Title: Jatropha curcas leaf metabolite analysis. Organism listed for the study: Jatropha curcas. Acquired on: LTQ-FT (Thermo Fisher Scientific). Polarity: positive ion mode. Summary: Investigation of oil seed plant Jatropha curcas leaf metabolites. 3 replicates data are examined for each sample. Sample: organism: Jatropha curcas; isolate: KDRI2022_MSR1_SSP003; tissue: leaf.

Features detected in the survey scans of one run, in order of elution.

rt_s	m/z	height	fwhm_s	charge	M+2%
2652	235.181	9.0e4	9	1	-
2660	380.032	2.8e4	21	1	-
2667	235.181	8.7e4	9	1	-
2671	886.539	2.5e4	13	1	10
2673	380.032	2.7e4	8	-	-
2681	677.373	2.1e4	11	1	-
2684	309.998	3.9e4	9	-	-
2690	235.181	6.4e4	9	1	-
2690	308.001	3.8e4	13	-	-
2695	376.038	8.5e4	15	-	-
2695	235.181	8.5e4	45	1	-
2695	380.032	2.7e4	28	-	-
2697	532.348	5.1e5	12	1	4
2697	537.304	3.3e5	15	1	4
2697	1051.619	1.5e5	10	1	25
2697	497.311	1.2e5	10	1	-
2697	353.269	9.1e4	12	1	-
2697	1046.664	8.7e4	10	1	19
2697	532.329	7.3e4	12	1	-
2697	537.284	5.6e4	12	1	-
2697	1123.597	5.4e4	24	1	26
2697	515.322	4.8e4	12	1	-
2707	235.181	8.1e4	9	-	-
2707	309.998	4.7e4	30	-	-
2709	478.293	2.5e4	15	1	-
2720	533.352	2.3e4	11	-	-
2722	235.181	7.7e4	50	-	-
2722	380.032	2.4e4	24	1	-
2735	309.999	2.8e4	11	1	-
2746	309.999	3.8e4	8	-	-
2748	235.181	6.6e4	15	-	-
2774	518.325	3.1e4	24	1	-
2778	235.181	6.9e4	45	1	-
2791	347.219	3.7e4	14	1	-
2797	308.001	4.3e4	32	1	87
2831	235.181	3.9e4	9	1	3
2841	376.038	5.2e4	36	-	-
2846	235.181	5.5e4	38	-	-
2864	308.001	3.3e4	9	-	-
2867	1123.680	2.2e5	359	1	25
2867	309.998	3.3e4	36	1	-
2876	308.002	2.5e4	10	-	-
2898	235.181	4.1e4	10	-	-
2901	376.038	5.3e4	39	-	-
2903	235.181	5.0e4	92	-	-
2910	235.181	4.3e4	10	-	-
2944	308.001	2.9e4	12	-	-
2946	376.038	4.5e4	12	-	-
2956	1123.647	3.6e4	287	1	28
2959	376.038	5.1e4	14	-	-
2961	235.181	5.3e4	36	-	-
2968	308.001	3.1e4	10	-	-
2975	235.181	4.1e4	10	-	-
2992	235.181	4.4e4	10	1	-
2992	378.035	3.4e4	24	-	-
2995	235.178	2.2e4	32	-	-
2997	235.181	4.6e4	22	1	-
3007	308.001	1.1e5	12	1	89
3007	307.994	2.9e4	14	1	75
3007	311.995	2.8e4	9	1	-
3007	540.613	2.4e4	12	3	-
3007	307.998	2.1e4	14	-	-
3018	304.640	2.1e4	31	2	-
3036	609.257	1.3e5	180	1	-
3036	810.373	7.6e4	104	-	-
3036	607.266	4.0e4	49	1	-
3036	304.641	2.7e4	23	-	-
3036	304.634	2.5e4	42	-	-
3043	810.875	7.0e4	104	1	-
3043	829.391	4.2e4	9	2	-
3043	811.376	3.2e4	104	1	-
3043	818.414	2.5e4	9	2	-
3053	609.281	1.3e6	45	-	-
3053	810.418	3.8e5	76	2	-
3053	304.642	8.4e4	9	2	-
3053	611.289	6.2e4	78	-	-
3053	821.409	5.2e4	78	2	-
3053	397.213	3.3e4	51	-	-
3053	304.645	2.6e4	9	2	-
3053	203.097	2.2e4	13	-	-
3088	609.272	1.2e5	117	-	-
3088	1101.699	7.5e4	178	1	-
3088	304.641	6.3e4	14	2	-
3090	610.285	3.0e5	104	-	-
3092	625.277	3.1e4	68	-	-
3092	397.213	2.8e4	23	-	-
3096	810.401	8.2e4	185	2	-
3096	610.276	3.9e4	121	-	-
3102	304.634	2.1e4	40	-	-
3162	304.642	4.7e4	12	2	-
3168	397.213	2.4e4	27	1	4
3178	607.266	3.0e4	87	-	-
3178	304.641	2.4e4	23	2	-
3197	810.417	6.4e4	12	2	-
3238	810.418	3.1e4	12	2	-
3286	810.417	4.0e4	11	2	-
